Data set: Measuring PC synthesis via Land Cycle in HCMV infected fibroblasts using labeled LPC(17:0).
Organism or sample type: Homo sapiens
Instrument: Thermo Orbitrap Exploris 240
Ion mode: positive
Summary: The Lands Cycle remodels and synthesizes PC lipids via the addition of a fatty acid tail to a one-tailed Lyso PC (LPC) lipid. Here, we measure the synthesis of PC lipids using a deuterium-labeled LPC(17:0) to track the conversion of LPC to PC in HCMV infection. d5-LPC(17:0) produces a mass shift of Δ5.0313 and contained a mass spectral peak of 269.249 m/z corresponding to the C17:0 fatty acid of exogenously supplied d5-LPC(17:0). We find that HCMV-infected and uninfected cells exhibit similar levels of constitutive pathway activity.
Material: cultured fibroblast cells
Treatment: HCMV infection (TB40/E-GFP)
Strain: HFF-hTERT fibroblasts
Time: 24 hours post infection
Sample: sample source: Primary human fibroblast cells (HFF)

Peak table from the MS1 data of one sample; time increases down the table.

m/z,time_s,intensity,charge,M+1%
488.3006,696,7.5e4,-,-
1049.9327,696,7.5e4,-,-
878.8167,697,2.5e5,1,64
813.7697,697,1.4e5,1,39
851.7872,697,1.4e5,-,-
897.8625,697,1.0e5,1,57
930.8482,697,8.6e5,1,63
813.6944,697,3.9e5,1,54
850.7863,697,1.4e5,-,-
888.8017,697,1.3e5,1,50
1004.8634,697,1.0e5,1,75
851.7101,698,3.3e5,1,59
278.2454,698,9.6e4,-,-
920.7701,698,1.5e5,1,58
638.5873,699,9.3e4,1,54
643.5426,700,3.0e5,1,50
664.6026,700,4.2e5,1,42
748.6968,700,3.8e5,1,57
669.5582,700,3.2e5,1,44
722.6813,700,2.9e5,1,55
734.6811,700,8.1e4,1,48
932.8556,701,2.1e5,-,-
876.8025,702,1.8e5,1,77
858.7545,702,1.5e5,-,-
503.3561,702,6.8e4,-,-
942.8481,703,6.7e5,1,69
839.7101,703,4.6e5,1,57
914.8171,703,2.8e5,1,54
928.8326,703,1.5e5,1,81
908.7696,703,1.4e5,1,44
923.8800,703,1.3e5,1,60
521.3666,703,9.8e4,-,-
895.8476,703,8.9e4,-,-
992.8637,703,8.3e4,-,-
214.2166,703,7.1e4,-,-
801.6947,705,3.1e5,1,62
893.6992,705,1.3e5,1,55
841.7170,705,1.0e5,-,-
839.7864,705,2.4e5,1,43
866.8112,705,2.1e5,1,54
838.7867,705,1.2e5,-,-
698.6815,706,1.8e5,-,-
619.5425,707,7.2e5,1,43
699.6846,707,1.4e5,-,-
855.6839,707,7.3e4,-,-
756.6655,707,4.9e5,1,57
735.5476,707,3.3e5,1,52
741.6295,707,2.7e5,1,53
1316.1264,707,8.1e4,1,114
728.6341,707,7.2e4,-,-
697.5914,708,8.2e4,1,67
784.6967,709,6.7e5,1,64
770.6806,709,1.8e5,1,67
968.8636,709,7.3e5,1,77
892.8324,709,6.3e5,1,67
940.8320,709,4.8e5,1,54
864.8018,709,3.5e5,-,-
865.7255,709,3.4e5,1,70
827.7850,709,2.7e5,1,60
911.8800,709,2.6e5,1,55
919.7152,709,1.9e5,1,52
878.8153,709,1.6e5,-,-
884.7703,709,1.5e5,1,77
926.8001,709,1.4e5,1,50
949.8952,709,1.0e5,1,64
844.6873,709,9.2e4,-,-
832.7418,709,8.1e4,-,-
704.5158,709,7.5e4,-,-
521.4392,709,6.9e4,-,-
517.4465,710,9.5e4,-,-
531.4614,710,6.7e4,-,-
867.7324,711,6.9e4,-,-
447.3469,712,7.5e4,-,-
1263.1715,712,2.1e5,1,68
661.5320,712,1.3e5,1,60
843.6838,712,1.2e5,-,-
1572.4277,712,1.1e5,1,149
1028.9765,712,7.2e4,-,-
1027.9735,712,6.8e4,-,-
1268.1269,713,4.0e5,1,100
710.6811,713,3.1e5,1,49
865.8030,713,2.9e5,-,-
682.6497,713,2.0e5,1,50
926.8532,713,1.9e5,1,65
1318.1439,713,1.4e5,1,99
902.8191,713,1.4e5,-,-
1313.1877,713,9.9e4,1,103
1450.2783,713,6.7e4,1,105
760.6968,714,3.9e5,1,59
732.6653,714,3.0e5,1,56
711.5476,714,1.4e5,1,48
746.6810,714,8.1e4,-,-
696.6652,714,7.4e4,-,-
939.9022,715,9.1e4,-,-
921.7144,716,7.9e4,-,-
922.7857,716,7.1e5,1,66
854.8043,716,2.7e5,-,-
927.7407,716,1.9e5,1,69
928.8316,716,7.0e4,-,-
1006.8794,717,4.0e5,1,65
858.7567,717,1.3e5,1,61
869.6992,717,2.1e5,1,59
899.8783,717,1.1e5,-,-
992.8638,717,7.6e4,-,-
820.7404,717,6.8e4,-,-
815.7099,718,5.7e5,1,64
853.8012,718,5.3e5,-,-
890.8169,718,5.0e5,1,73
937.8951,718,3.2e5,1,61
815.7852,718,1.7e5,1,73
737.5639,718,1.4e5,1,60
891.7416,718,1.1e5,1,73
721.5893,719,8.7e5,1,58
880.8323,719,5.2e5,1,43
886.7856,719,3.6e5,1,79
697.5894,719,3.1e5,1,57
786.7124,719,2.4e5,1,57
852.8033,719,2.3e5,-,-
777.7314,719,1.7e5,-,-
758.6808,719,1.6e5,-,-
759.6842,719,1.3e5,-,-
743.6451,719,1.0e5,-,-
855.8084,719,9.6e4,-,-
772.6970,719,6.9e4,-,-
693.6360,719,1.7e5,-,-
762.7126,719,1.1e5,-,-
683.5738,719,8.2e4,-,-
488.3005,719,6.8e4,-,-
763.7170,720,9.5e4,-,-
736.6967,721,4.1e5,1,61
708.6656,721,2.6e5,1,59
687.5477,721,1.8e5,-,-
1320.1584,721,1.8e5,1,82
688.5511,721,1.4e5,-,-
722.6809,721,1.0e5,1,58
678.6184,721,1.0e5,-,-
739.5620,721,8.2e4,-,-
948.8009,721,4.0e5,1,62
963.9110,721,1.6e5,-,-
288.9219,721,1.2e5,-,-
1315.2034,721,1.1e5,1,64
953.7563,721,9.3e4,1,74
569.3668,721,8.8e4,-,-
927.9019,721,8.5e4,-,-
633.5581,722,2.5e5,1,58
846.7565,722,1.7e5,1,58
1032.8948,722,1.5e5,1,87
425.1741,722,9.8e4,-,-
712.6963,722,7.9e4,1,63
685.6161,722,7.3e4,-,-
906.8479,723,7.6e5,1,74
841.8010,723,5.7e5,1,56
916.8325,723,5.1e5,1,67
879.8182,723,4.9e5,-,-
878.8180,723,4.3e5,-,-
925.8948,723,3.9e5,1,61
895.7152,723,2.0e5,1,83
893.8361,723,1.5e5,-,-
964.9142,723,1.4e5,1,32
947.7293,723,8.4e4,1,62
910.7860,724,2.0e5,1,69
857.6997,724,1.9e5,1,52
429.1455,725,6.6e4,-,-
924.8012,726,6.3e5,1,76
1008.8949,726,3.8e5,1,80
994.8790,726,2.5e5,1,57
923.8753,726,2.1e5,1,28
929.7567,726,1.6e5,1,68
1646.4461,726,1.2e5,1,136
716.6340,727,4.4e5,1,65
800.7279,727,3.6e5,1,66
724.6961,727,1.3e5,1,57
970.8793,728,7.6e5,1,69
738.7124,728,7.0e5,1,59
951.9108,728,6.8e5,1,72
654.6184,728,6.1e5,1,45
942.8483,728,4.2e5,1,57
721.5895,728,2.6e5,1,58
675.5505,728,9.1e4,-,-
904.8337,728,4.3e5,-,-
869.7480,728,3.3e5,-,-
883.7152,728,2.2e5,-,-
921.7312,728,1.7e5,1,67
935.7288,728,8.9e4,1,59
467.1650,728,7.1e4,-,-
950.8989,728,6.9e4,-,-
1296.1587,728,6.7e4,1,109
826.7436,729,1.9e5,1,66
936.8010,729,1.8e5,-,-
747.6050,729,1.6e5,1,54
693.6373,729,4.3e5,-,-
742.6499,729,3.5e5,1,51
355.0700,729,6.6e4,-,-
913.8958,730,2.4e5,1,48
953.9171,730,1.6e5,-,-
905.8357,731,3.2e5,-,-
829.8005,731,3.1e5,1,61
884.7189,731,1.4e5,-,-
937.8047,731,1.2e5,-,-
1020.8952,731,9.4e4,1,81
834.7565,731,8.5e4,-,-
551.5031,731,8.0e4,-,-
975.8203,731,6.8e4,-,-
894.8462,731,8.0e5,1,64
866.8180,731,5.0e5,-,-
845.6994,731,2.1e5,1,54
1035.9142,731,8.8e4,-,-
897.7132,731,7.9e4,-,-
396.3320,732,7.5e4,-,-
209.2012,732,7.1e4,-,-
912.8013,733,3.6e5,1,68
996.8952,733,2.6e5,1,55
952.8244,733,7.4e4,-,-
917.7571,734,1.1e5,1,60
697.5894,734,5.4e5,1,54
893.7569,734,5.3e5,1,71
860.7723,734,2.6e5,1,56
930.8483,734,1.9e5,-,-
762.7122,734,1.6e5,1,50
694.6408,734,1.2e5,-,-
764.7280,734,1.1e5,1,65
734.6809,734,8.9e4,-,-
909.7305,734,8.2e4,1,57
558.4211,734,6.9e4,-,-
939.9108,735,8.7e5,1,55
692.6341,735,7.9e5,-,-
977.9268,735,1.7e5,1,61
680.6342,735,1.5e5,1,53
685.5895,735,1.1e5,-,-
897.8635,735,1.0e5,-,-
1322.1729,735,1.0e5,-,-
713.5633,735,7.3e4,-,-
969.8668,735,6.6e4,-,-
871.7155,736,3.2e5,1,66
1323.1785,736,1.4e5,-,-
735.6844,736,6.8e4,-,-
1480.3256,736,3.0e5,1,100
907.8513,736,2.9e5,-,-
1896.7429,736,1.3e5,1,130
1250.1774,736,8.9e4,1,97
1684.5414,736,7.5e4,-,-
642.6182,737,8.0e5,1,51
1272.1581,737,7.7e5,1,93
1267.2033,737,4.0e5,1,98
925.8048,737,2.6e5,-,-
712.6967,737,2.2e5,1,50
923.7287,737,2.0e5,1,56
835.2392,737,9.2e4,-,-
938.8170,738,2.2e5,1,59
1351.2976,738,1.5e5,1,120
663.5476,738,1.3e5,1,49
684.6653,738,1.3e5,1,65
686.5932,738,7.1e4,-,-
723.6052,738,2.2e5,1,61
718.6498,739,6.6e5,1,49
674.5048,739,7.9e4,-,-
1298.1740,739,6.4e5,1,100
1293.2180,739,5.5e5,1,90
802.7437,739,4.1e5,1,63
1722.4657,739,3.4e5,1,60
886.7877,739,3.3e5,1,64
1506.3423,739,3.1e5,1,130
1721.4660,739,1.8e5,-,-
854.8007,739,1.7e5,-,-
1022.9114,739,1.4e5,1,66
694.5379,739,6.9e4,-,-
1720.4646,740,8.9e4,-,-
420.3190,740,8.0e4,-,-
371.3156,740,7.8e4,-,-
950.8165,741,3.6e5,1,63
897.7305,741,3.3e5,-,-
577.5189,741,1.6e5,1,48
950.7475,741,9.9e4,-,-
470.3686,741,7.5e4,-,-
977.8350,741,6.6e4,-,-
710.6810,741,7.4e5,1,59
1532.3567,741,3.1e5,1,105
724.6970,741,2.4e5,1,57
1034.9099,741,1.5e5,1,85
750.7123,741,1.1e5,-,-
651.6077,741,1.0e5,-,-
735.5597,741,9.2e4,-,-
689.5634,742,3.1e5,1,53
741.5768,742,2.8e5,1,52
1974.7869,742,2.5e5,1,164
1302.2077,742,1.5e5,1,82
682.6492,742,1.4e5,-,-
287.2732,742,1.0e5,-,-
1019.9512,742,9.8e4,1,101
731.5478,742,9.8e4,-,-
257.2262,742,8.3e4,-,-
410.3476,742,7.1e4,-,-
927.9100,743,2.9e5,1,66
1403.3283,743,1.8e5,1,81
949.7445,743,1.8e5,-,-
1063.8666,743,1.3e5,1,56
758.5669,743,1.2e5,1,52
243.2107,743,1.1e5,-,-
1970.8381,743,1.1e5,-,-
1340.1630,743,9.3e4,1,93
688.1992,743,8.9e4,-,-
429.0886,743,7.4e4,-,-
481.4251,743,7.4e4,-,-
678.3631,743,7.2e4,-,-
843.8167,743,5.9e5,1,62
565.5189,743,1.5e5,1,50
884.7671,743,1.2e5,-,-
911.7284,743,1.1e5,-,-
551.5031,743,9.3e4,-,-
809.5634,743,7.7e4,-,-
1494.3405,745,2.2e5,1,133
859.7156,745,1.5e5,1,65
880.8338,745,6.5e5,-,-
706.6497,745,2.2e5,1,47
931.7724,745,2.0e5,1,62
898.7353,745,1.5e5,-,-
996.8955,745,1.4e5,-,-
1312.1896,745,1.4e5,-,-
919.7726,745,1.2e5,1,67
1559.3757,745,1.2e5,-,-
711.6056,745,1.0e5,-,-
969.8663,745,8.5e4,-,-
1307.2348,745,8.2e4,-,-
929.9172,745,7.0e4,-,-
944.8636,746,7.8e5,1,61
1010.9105,746,5.4e5,1,64
914.8167,746,5.1e5,1,72
998.9107,746,2.5e5,1,94
790.7435,746,1.6e5,1,61
991.9410,746,1.3e5,1,69
1520.3571,746,9.8e4,-,-
642.3430,746,7.8e4,-,-
892.8693,746,7.8e4,1,83
603.5346,746,7.8e4,-,-
538.1628,746,6.9e4,-,-
923.7461,746,2.7e5,1,56
749.6204,746,1.4e5,-,-
975.7592,746,1.2e5,1,50
976.8319,746,1.1e5,-,-
912.8828,746,9.9e4,-,-
602.4475,746,6.9e4,-,-
718.5314,746,6.7e4,-,-
965.8358,746,6.6e4,-,-
542.4260,747,1.4e5,-,-
828.7590,747,1.4e5,-,-
829.7633,747,1.3e5,-,-
750.6239,747,1.2e5,-,-
808.7750,747,9.7e4,-,-
744.6656,748,3.0e5,1,64
911.8786,748,2.4e5,-,-
954.7335,748,8.4e4,-,-
957.7873,748,7.1e4,-,-
1508.3569,748,6.7e4,-,-
885.7307,749,3.6e5,1,56
952.8324,749,3.2e5,1,68
937.7437,749,2.3e5,1,46
1036.9258,749,1.7e5,-,-
1546.3735,749,9.6e4,1,82
958.7927,749,7.6e4,-,-
699.6050,750,8.0e5,1,62
715.5792,750,9.1e4,-,-
764.7284,751,1.8e5,1,58
736.6967,751,1.7e5,-,-
1037.9306,751,1.5e5,1,38
1022.9103,751,8.0e4,-,-
383.3673,751,7.0e4,-,-
941.8362,751,1.5e5,-,-
657.6376,751,1.2e5,-,-
1338.2043,751,8.3e4,1,89
1509.3605,751,7.8e4,-,-
279.0934,751,6.6e4,-,-
661.5894,752,8.7e5,1,47
740.7282,752,4.1e5,1,69
656.6339,752,1.7e5,-,-
1024.9257,752,1.3e5,1,56
726.7122,752,7.4e4,-,-
1300.1905,752,7.4e4,1,97
1795.4846,753,7.3e4,-,-
979.9419,753,7.1e5,1,68
932.8642,753,5.5e5,1,71
1796.4849,753,1.4e5,1,97
896.8525,754,8.0e5,1,29
929.8356,754,5.7e5,-,-
911.7466,754,2.5e5,1,59
880.8685,754,1.3e5,1,46
978.8484,754,1.2e5,1,74
919.8884,754,1.1e5,-,-
1053.8677,754,7.6e4,-,-
933.7875,755,1.9e5,-,-
796.7753,755,1.1e5,-,-
968.7699,755,8.8e4,-,-
770.6808,755,2.5e5,1,58
927.9101,755,2.2e5,1,53
899.8792,755,1.0e5,1,64
839.7472,755,6.8e4,-,-
908.8633,756,8.2e5,1,56
928.8326,756,8.1e5,-,-
862.7877,756,3.1e5,1,55
682.6498,756,3.0e5,1,47
766.7435,756,2.4e5,1,71
